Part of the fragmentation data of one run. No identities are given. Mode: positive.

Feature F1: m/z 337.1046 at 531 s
5–20 %: 222.887; 212.208; 275.991; 162.892; 171.148; 162.970; 234.943; 269.086; 252.006
> 50 %: 337.106

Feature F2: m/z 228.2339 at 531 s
5–20 %: 204.961; 210.096; 130.119; 134.983; 144.956; 156.073; 88.074; 175.044
20–50 %: 186.946
> 50 %: 228.233

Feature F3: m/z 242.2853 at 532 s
5–20 %: 240.166; 149.012; 169.010; 85.102; 173.079; 155.091; 169.988; 182.952; 79.045
> 50 %: 242.283

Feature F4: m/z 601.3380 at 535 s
≤ 5 %: 173.022
5–20 %: 155.008; 341.268; 335.077; 98.983; 584.330; 317.068
20–50 %: 342.307; 583.329
> 50 %: 341.308

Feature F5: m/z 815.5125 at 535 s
≤ 5 %: 729.411; 812.570; 133.089; 796.894; 801.223; 144.086; 528.328; 612.327
5–20 %: 811.567
> 50 %: 815.515

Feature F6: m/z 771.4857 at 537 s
≤ 5 %: 768.542; 347.171; 244.134; 686.391; 171.064; 648.211; 584.904; 724.253; 249.127
> 50 %: 771.485

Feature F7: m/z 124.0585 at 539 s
20–50 %: 88.966; 84.958; 106.034; 116.979; 79.054; 101.944; 116.958
> 50 %: 124.060

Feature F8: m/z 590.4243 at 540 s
5–20 %: 291.231; 247.206; 177.119; 509.279; 165.092; 121.064
20–50 %: 89.060; 133.086; 573.401
> 50 %: 590.421

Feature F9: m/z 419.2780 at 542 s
≤ 5 %: 192.915; 289.146; 325.146; 374.988; 230.148; 169.019; 182.082; 411.822; 139.886
> 50 %: 419.276

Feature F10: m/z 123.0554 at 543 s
≤ 5 %: 95.025; 115.965
> 50 %: 123.056

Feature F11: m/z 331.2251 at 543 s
5–20 %: 329.245; 266.965; 99.089; 223.108; 177.029; 219.001; 223.204; 256.923; 308.001
> 50 %: 331.226

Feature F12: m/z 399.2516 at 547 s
5–20 %: 397.255; 300.110; 324.892; 213.153; 184.953; 266.065; 129.093; 237.029; 165.122
> 50 %: 399.252

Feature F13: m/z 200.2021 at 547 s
≤ 5 %: 195.007; 98.974; 175.962; 177.953; 148.994
5–20 %: 84.083; 86.082; 133.033; 166.004
> 50 %: 200.204

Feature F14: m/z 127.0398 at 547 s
5–20 %: 124.030; 115.030; 108.044; 93.019; 97.028; 115.146; 84.014; 118.966
20–50 %: 116.972
> 50 %: 127.040

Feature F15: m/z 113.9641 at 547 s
5–20 %: 99.004; 95.006; 111.014; 93.019; 93.956; 107.960; 108.958; 101.014
20–50 %: 90.945
> 50 %: 113.963

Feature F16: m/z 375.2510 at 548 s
5–20 %: 194.098; 109.105; 248.933; 277.211; 113.059; 322.381; 93.052; 214.121; 336.962
> 50 %: 375.252

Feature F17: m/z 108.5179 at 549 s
5–20 %: 106.013; 82.010; 93.019
20–50 %: 97.011; 96.010
> 50 %: 87.004

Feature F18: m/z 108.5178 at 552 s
5–20 %: 105.013
20–50 %: 105.031
> 50 %: 87.004; 96.010; 98.013

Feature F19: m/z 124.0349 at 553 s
20–50 %: 115.959
> 50 %: 80.047

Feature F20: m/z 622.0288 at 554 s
≤ 5 %: 552.150; 269.934; 331.955; 551.143; 495.139
5–20 %: 540.011; 558.015; 565.162; 493.138
> 50 %: 622.026

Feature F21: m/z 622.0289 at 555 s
≤ 5 %: 540.001; 565.157; 506.142; 477.988; 558.015; 349.960; 566.171
5–20 %: 393.966; 493.131
> 50 %: 622.028

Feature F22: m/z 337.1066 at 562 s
5–20 %: 294.901; 156.892; 313.871; 299.948; 316.148; 176.069; 246.941; 108.944; 228.991
> 50 %: 337.104

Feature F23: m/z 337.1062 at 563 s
5–20 %: 297.835; 214.926; 279.926; 193.013; 115.039; 135.003; 139.888; 328.960; 236.899
> 50 %: 337.104

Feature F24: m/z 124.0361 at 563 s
20–50 %: 80.050; 108.050; 83.976; 124.039
> 50 %: 113.963; 115.967

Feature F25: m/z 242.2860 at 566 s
5–20 %: 149.020; 168.979; 185.025; 213.078; 232.882; 81.069; 174.987; 125.130
20–50 %: 221.120
> 50 %: 242.287

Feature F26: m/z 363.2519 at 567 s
5–20 %: 293.886; 98.917; 361.288; 237.891; 239.094; 163.040; 194.998; 340.182; 81.065
> 50 %: 363.254

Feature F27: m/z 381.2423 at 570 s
5–20 %: 223.080; 326.213; 379.298; 287.075; 340.366; 217.165; 269.224; 178.087; 154.943
> 50 %: 381.245

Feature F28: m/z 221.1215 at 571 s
5–20 %: 131.086; 167.026; 211.117; 212.114; 219.135; 172.030; 86.975
20–50 %: 149.014; 131.002
> 50 %: 221.122

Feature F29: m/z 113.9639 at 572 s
5–20 %: 96.044; 108.012; 98.947; 100.942
20–50 %: 90.948
> 50 %: 113.964

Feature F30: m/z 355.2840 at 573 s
5–20 %: 353.279; 313.890; 337.270; 236.068; 288.780; 353.319; 147.126
20–50 %: 263.235; 331.307
> 50 %: 355.280

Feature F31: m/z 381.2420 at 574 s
5–20 %: 287.230; 253.956; 311.935; 314.004; 168.907; 211.140; 270.009
20–50 %: 163.154; 379.244
> 50 %: 381.243

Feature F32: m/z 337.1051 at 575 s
5–20 %: 291.882; 313.872; 335.145; 294.899; 271.973; 149.005; 282.272; 287.820; 236.902
> 50 %: 337.104

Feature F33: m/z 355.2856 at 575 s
5–20 %: 209.924; 353.309; 200.974; 290.845; 124.058; 171.124; 330.875; 315.140
20–50 %: 331.306
> 50 %: 355.282

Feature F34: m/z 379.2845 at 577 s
5–20 %: 203.184; 133.101; 93.067
20–50 %: 269.228; 121.098; 189.168; 147.121
> 50 %: 377.267; 379.281; 287.235

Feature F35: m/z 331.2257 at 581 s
≤ 5 %: 83.049; 220.988; 148.973; 110.915; 212.064; 197.957; 300.674; 161.975; 183.096
> 50 %: 331.225

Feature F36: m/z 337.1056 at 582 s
5–20 %: 189.006; 335.185; 76.041; 169.019; 281.087; 159.015; 335.262; 280.096
> 50 %: 337.107; 335.151

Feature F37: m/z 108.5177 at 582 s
5–20 %: 99.512; 99.946; 92.946
20–50 %: 97.514; 108.520
> 50 %: 98.512; 87.005

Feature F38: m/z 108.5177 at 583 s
5–20 %: 86.963; 87.124
20–50 %: 91.007; 96.004
> 50 %: 87.003

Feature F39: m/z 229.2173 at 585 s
5–20 %: 103.079; 135.117; 98.096; 101.063; 93.029; 200.974; 225.089; 166.980; 149.959
> 50 %: 229.219

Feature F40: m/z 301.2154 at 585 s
5–20 %: 207.145; 175.038; 255.232; 174.952; 272.298; 283.264; 95.083; 217.196
20–50 %: 299.358
> 50 %: 301.218

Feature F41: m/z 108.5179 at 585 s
20–50 %: 106.882; 96.125
> 50 %: 98.016; 87.005; 96.011; 79.057; 86.006

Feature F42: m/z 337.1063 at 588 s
5–20 %: 211.021; 248.961; 239.062; 167.014; 131.001; 174.994; 212.032
20–50 %: 335.151; 335.260
> 50 %: 337.105

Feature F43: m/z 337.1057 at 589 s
5–20 %: 115.040; 262.967; 182.868; 254.002; 145.026; 175.003
20–50 %: 335.254; 335.153; 239.057
> 50 %: 337.103

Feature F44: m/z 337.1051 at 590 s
5–20 %: 335.219; 218.927; 123.035; 266.938; 190.006; 141.002; 202.923; 335.135
20–50 %: 335.252
> 50 %: 337.106

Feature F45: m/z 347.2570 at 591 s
5–20 %: 333.761; 259.901; 236.995; 238.916; 81.063; 341.830; 236.084; 300.913; 310.012
> 50 %: 347.260

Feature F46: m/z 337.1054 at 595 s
5–20 %: 155.145; 232.941; 294.133; 315.930; 303.686; 329.982; 300.886; 191.133
> 50 %: 337.105; 335.258

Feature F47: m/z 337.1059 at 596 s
5–20 %: 185.947; 191.182; 141.149; 246.886; 282.902; 284.861; 158.996; 256.885
> 50 %: 335.256; 337.109

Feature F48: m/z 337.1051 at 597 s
5–20 %: 311.192; 269.094; 204.992; 258.092; 319.275; 276.905
20–50 %: 335.262; 209.042; 335.223
> 50 %: 337.105

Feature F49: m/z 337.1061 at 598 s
5–20 %: 335.256; 281.014; 123.116; 276.932; 97.103; 332.826; 265.198; 273.016; 329.178
> 50 %: 337.102

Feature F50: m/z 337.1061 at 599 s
5–20 %: 268.059; 98.067; 329.105; 162.914; 184.991; 311.184; 271.102; 143.091; 279.088
> 50 %: 337.108

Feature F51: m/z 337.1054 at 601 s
5–20 %: 335.242; 335.195; 302.679; 219.035; 319.017; 207.073; 305.139; 335.302; 215.872
> 50 %: 337.106

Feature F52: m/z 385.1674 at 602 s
20–50 %: 153.992; 140.984; 215.022; 154.999; 217.013; 179.002; 211.027
> 50 %: 385.165; 383.166; 189.007

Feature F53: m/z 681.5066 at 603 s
5–20 %: 354.270; 352.236
20–50 %: 351.231
> 50 %: 353.267

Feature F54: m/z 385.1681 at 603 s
20–50 %: 215.023; 209.017; 154.999; 205.018; 227.026; 143.000; 179.006
> 50 %: 385.170; 189.004; 383.166

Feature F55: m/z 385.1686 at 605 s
20–50 %: 164.999; 177.019; 215.018; 237.043; 140.985; 156.007; 155.001
> 50 %: 383.170; 385.172; 189.004

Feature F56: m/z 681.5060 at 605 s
5–20 %: 186.097; 354.272; 352.248; 184.072; 200.986; 102.974; 554.306
20–50 %: 351.235; 331.213
> 50 %: 353.267

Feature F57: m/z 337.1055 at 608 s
5–20 %: 202.097; 151.990; 182.888; 335.247; 290.979; 292.965; 266.245; 303.223; 185.869
> 50 %: 337.102

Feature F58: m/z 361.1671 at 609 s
5–20 %: 140.985; 203.019; 176.996; 143.002; 263.061
20–50 %: 223.028; 189.013; 229.038
> 50 %: 361.168; 359.166

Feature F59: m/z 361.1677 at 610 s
5–20 %: 155.002; 167.000; 263.057; 211.027; 229.038; 223.028; 169.015
20–50 %: 359.167; 203.021
> 50 %: 361.167

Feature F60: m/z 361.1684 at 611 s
5–20 %: 157.018; 199.029; 140.988; 249.041; 191.011; 229.035; 153.992
20–50 %: 359.156; 223.028
> 50 %: 361.171

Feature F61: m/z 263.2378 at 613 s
5–20 %: 161.130; 95.084; 151.107; 110.105; 91.053; 149.134; 247.222
20–50 %: 109.102
> 50 %: 263.240; 245.229

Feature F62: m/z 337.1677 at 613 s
5–20 %: 203.022; 189.005; 335.166; 199.028; 143.000; 183.032; 185.008; 179.016
20–50 %: 174.989
> 50 %: 337.170

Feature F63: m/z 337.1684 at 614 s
5–20 %: 335.162; 185.009; 225.045; 143.001; 157.016; 199.002; 176.985
20–50 %: 189.006; 174.992
> 50 %: 337.169

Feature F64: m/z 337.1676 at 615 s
5–20 %: 335.165; 140.985; 183.033; 213.018; 197.007; 219.068; 185.011; 227.037
20–50 %: 189.009
> 50 %: 337.167

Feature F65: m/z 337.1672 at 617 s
5–20 %: 227.034; 179.003; 207.039; 185.013; 321.293; 140.990
20–50 %: 203.019; 189.004; 239.057
> 50 %: 337.169

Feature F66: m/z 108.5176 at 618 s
20–50 %: 97.948; 77.998
> 50 %: 98.013; 88.006

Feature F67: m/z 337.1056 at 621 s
5–20 %: 294.908; 301.912; 293.919; 296.911; 335.146; 277.264; 170.866; 318.121; 295.137
> 50 %: 337.108

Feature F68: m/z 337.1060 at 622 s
5–20 %: 335.123; 321.989; 147.118; 335.156; 154.025; 163.979; 240.059; 131.001; 159.007
> 50 %: 337.107

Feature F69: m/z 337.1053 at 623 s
5–20 %: 335.113; 152.997; 270.326; 293.145; 246.782; 185.892; 79.056; 286.912; 287.003
> 50 %: 337.104

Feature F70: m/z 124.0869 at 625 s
5–20 %: 113.963
> 50 %: 124.087

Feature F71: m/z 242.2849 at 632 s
5–20 %: 115.041; 97.104; 140.116; 233.879; 130.979; 176.993; 184.890; 226.213
20–50 %: 238.891
> 50 %: 242.287

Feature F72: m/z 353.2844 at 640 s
5–20 %: 332.303; 242.781; 270.285; 184.070; 99.054; 308.157; 131.088; 161.967
20–50 %: 331.302
> 50 %: 353.289

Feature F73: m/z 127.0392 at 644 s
5–20 %: 120.980; 102.971
> 50 %: 127.041

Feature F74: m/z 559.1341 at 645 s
5–20 %: 373.091; 225.048; 283.048; 372.104; 505.988; 203.121; 556.316; 186.936; 449.233
> 50 %: 559.133

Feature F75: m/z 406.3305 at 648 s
5–20 %: 339.226; 318.297; 82.944; 341.227; 360.932; 233.022; 261.917; 271.946
20–50 %: 360.327
> 50 %: 406.329

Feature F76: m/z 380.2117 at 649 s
5–20 %: 358.193; 321.317; 197.016; 190.009
20–50 %: 339.187; 189.005; 203.021; 355.190; 191.002
> 50 %: 357.192

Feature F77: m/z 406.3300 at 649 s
≤ 5 %: 357.242; 118.933; 172.991; 360.807; 345.173; 190.905; 404.393
5–20 %: 360.324; 339.237
> 50 %: 406.329

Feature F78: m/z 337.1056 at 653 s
> 50 %: 87.044; 99.116; 266.771; 140.890; 217.038; 296.291; 105.071; 312.916; 232.876; 335.136

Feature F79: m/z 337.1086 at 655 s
5–20 %: 335.218; 241.059; 163.029; 254.891; 164.927; 287.882; 228.899; 313.929; 272.789
> 50 %: 337.106

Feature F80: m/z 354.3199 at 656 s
5–20 %: 114.085; 216.938; 350.311; 107.054; 343.776
20–50 %: 332.314; 184.075
> 50 %: 354.320; 331.305; 313.294

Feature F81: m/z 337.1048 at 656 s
5–20 %: 310.852; 111.116; 282.143; 110.069; 151.087; 300.917; 335.182; 165.980; 312.920
> 50 %: 337.106

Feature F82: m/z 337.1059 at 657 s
5–20 %: 203.052; 276.875; 145.097; 271.213; 335.225; 212.203; 294.888; 83.084
20–50 %: 251.802
> 50 %: 337.104

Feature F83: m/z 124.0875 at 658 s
≤ 5 %: 123.964
5–20 %: 124.059; 124.042; 123.087
20–50 %: 124.086
> 50 %: 123.056

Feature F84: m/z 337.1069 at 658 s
5–20 %: 294.913; 326.943; 335.244; 201.122; 97.102; 306.860; 272.838; 298.260; 332.750
> 50 %: 337.105

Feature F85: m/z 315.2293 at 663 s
5–20 %: 282.817; 313.231; 261.118; 149.063; 257.085; 276.143; 276.934; 83.086; 255.167
> 50 %: 315.233

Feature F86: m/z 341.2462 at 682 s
5–20 %: 283.266; 192.984; 311.718; 218.930; 272.913; 175.040; 325.156; 171.000; 317.909
> 50 %: 341.243

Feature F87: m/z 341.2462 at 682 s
5–20 %: 297.197; 209.009; 164.072; 287.838; 75.925; 301.146; 268.090; 182.089; 169.010
> 50 %: 341.249

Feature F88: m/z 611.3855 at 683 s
≤ 5 %: 229.140; 108.084; 186.120
5–20 %: 609.413; 87.045; 608.912; 316.205; 221.893; 375.041
> 50 %: 611.391

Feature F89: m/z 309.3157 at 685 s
5–20 %: 99.125; 96.088; 239.238; 83.086
20–50 %: 271.286; 130.125; 84.042; 95.087
> 50 %: 270.281; 309.314

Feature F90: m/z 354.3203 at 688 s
5–20 %: 77.004; 185.082; 313.290; 155.128; 93.037
20–50 %: 107.055; 75.024; 131.091
> 50 %: 354.325; 331.302

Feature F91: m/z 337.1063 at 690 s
5–20 %: 293.884; 298.187; 142.065; 95.087; 290.891; 211.173; 138.910; 197.232; 335.215
> 50 %: 337.106

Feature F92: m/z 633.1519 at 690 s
≤ 5 %: 358.067; 225.060; 301.060; 447.119
5–20 %: 373.097; 87.044; 371.103; 372.107; 299.073
> 50 %: 633.152

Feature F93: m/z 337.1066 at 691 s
5–20 %: 303.197; 111.143; 200.864; 318.026; 299.298; 322.327; 112.118; 298.266
> 50 %: 298.311; 337.108

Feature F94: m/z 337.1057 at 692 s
≤ 5 %: 162.907; 223.087; 226.191; 216.920; 296.902
5–20 %: 299.321; 245.229; 298.269
20–50 %: 337.105
> 50 %: 298.312

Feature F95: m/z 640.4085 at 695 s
≤ 5 %: 637.885; 617.945; 631.752; 617.424; 316.210; 587.321
5–20 %: 637.930; 638.430; 87.043
> 50 %: 640.413

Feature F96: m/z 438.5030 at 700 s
≤ 5 %: 436.157; 103.041; 184.171; 186.225; 242.251; 418.285; 366.061; 180.994; 436.435
> 50 %: 438.505

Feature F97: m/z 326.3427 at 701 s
20–50 %: 147.005; 285.296; 282.317; 184.888; 163.062; 228.897; 95.088
> 50 %: 279.904; 263.894; 235.997

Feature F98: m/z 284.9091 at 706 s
20–50 %: 242.278; 251.912; 242.072; 140.073; 280.919; 219.059; 121.100
> 50 %: 283.158; 267.268; 109.099

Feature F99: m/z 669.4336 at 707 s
≤ 5 %: 666.774; 646.426; 667.423; 646.936; 200.121
5–20 %: 666.948; 87.044; 667.457; 667.100
> 50 %: 669.429

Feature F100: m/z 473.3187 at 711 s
5–20 %: 250.070; 172.102
20–50 %: 362.200; 249.067; 418.258; 417.253
> 50 %: 473.323; 361.197; 305.135; 471.327

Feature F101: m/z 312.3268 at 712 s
5–20 %: 310.319; 155.003; 149.057; 163.150; 184.973; 254.079; 278.149; 159.090; 263.240
> 50 %: 312.327

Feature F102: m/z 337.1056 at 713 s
5–20 %: 335.207; 142.121; 167.918; 156.137; 335.153; 124.081; 85.101; 162.905; 252.843
> 50 %: 337.104

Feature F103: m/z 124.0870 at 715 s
5–20 %: 124.042; 123.089
20–50 %: 123.965; 123.056
> 50 %: 124.087

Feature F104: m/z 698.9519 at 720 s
≤ 5 %: 676.446; 117.090
5–20 %: 695.975; 696.483; 87.045; 184.071; 696.969; 675.452; 675.954
> 50 %: 698.956

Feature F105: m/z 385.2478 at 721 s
5–20 %: 338.342; 383.384; 146.088; 254.237; 313.681; 328.814; 177.168
20–50 %: 273.127
> 50 %: 385.250; 383.281

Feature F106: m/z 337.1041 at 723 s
5–20 %: 88.076; 319.292; 80.947; 108.886; 244.840; 283.891; 245.113; 196.884
20–50 %: 335.308
> 50 %: 337.099

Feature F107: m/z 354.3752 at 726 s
5–20 %: 184.077; 151.170; 285.300; 324.007; 347.990; 312.333; 130.048; 230.141
20–50 %: 284.298
> 50 %: 354.377

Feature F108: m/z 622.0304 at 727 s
≤ 5 %: 393.973; 620.365; 475.995; 618.491; 269.943; 416.725; 245.938
5–20 %: 619.362; 539.996
> 50 %: 622.029

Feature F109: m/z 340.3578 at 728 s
5–20 %: 198.184; 321.235; 83.085; 129.073; 320.299; 162.918; 301.148; 338.111
20–50 %: 338.347
> 50 %: 340.356

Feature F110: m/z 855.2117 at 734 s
5–20 %: 356.071; 685.424; 146.982; 286.009; 360.031; 371.107; 223.066
20–50 %: 355.072; 851.541
> 50 %: 855.206

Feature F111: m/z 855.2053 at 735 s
5–20 %: 371.102; 357.069; 355.070; 851.528; 356.072; 817.245; 285.011; 372.104; 446.117
> 50 %: 855.211

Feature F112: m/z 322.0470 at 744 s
5–20 %: 201.021; 278.021; 260.000; 289.154; 299.806; 230.992; 215.042; 260.982
> 50 %: 322.050; 308.035

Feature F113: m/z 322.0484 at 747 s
5–20 %: 290.021; 320.318; 278.015; 309.022; 227.154; 135.007; 304.146
20–50 %: 308.036; 260.011
> 50 %: 322.047

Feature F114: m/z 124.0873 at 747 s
≤ 5 %: 83.054
> 50 %: 124.087

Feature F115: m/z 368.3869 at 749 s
5–20 %: 337.741; 172.093; 167.038; 232.145; 134.999; 203.055; 351.412; 237.854; 285.970
> 50 %: 368.388

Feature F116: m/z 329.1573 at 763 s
5–20 %: 281.903; 173.059; 174.993; 258.881; 243.056; 302.822; 165.114; 249.882; 259.763
> 50 %: 329.156

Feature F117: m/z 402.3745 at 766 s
5–20 %: 400.314; 168.064; 105.071; 332.156; 235.024; 253.138; 344.097; 378.988
20–50 %: 150.090
> 50 %: 402.373

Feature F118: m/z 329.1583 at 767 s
5–20 %: 219.102; 239.077; 310.270; 232.861; 327.354; 259.916; 135.004; 115.961; 297.066
> 50 %: 329.159

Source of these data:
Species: Mus musculus
Mass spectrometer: maXis
Run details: treatment: poly I:C, no Streptococcus; material: liver
Title: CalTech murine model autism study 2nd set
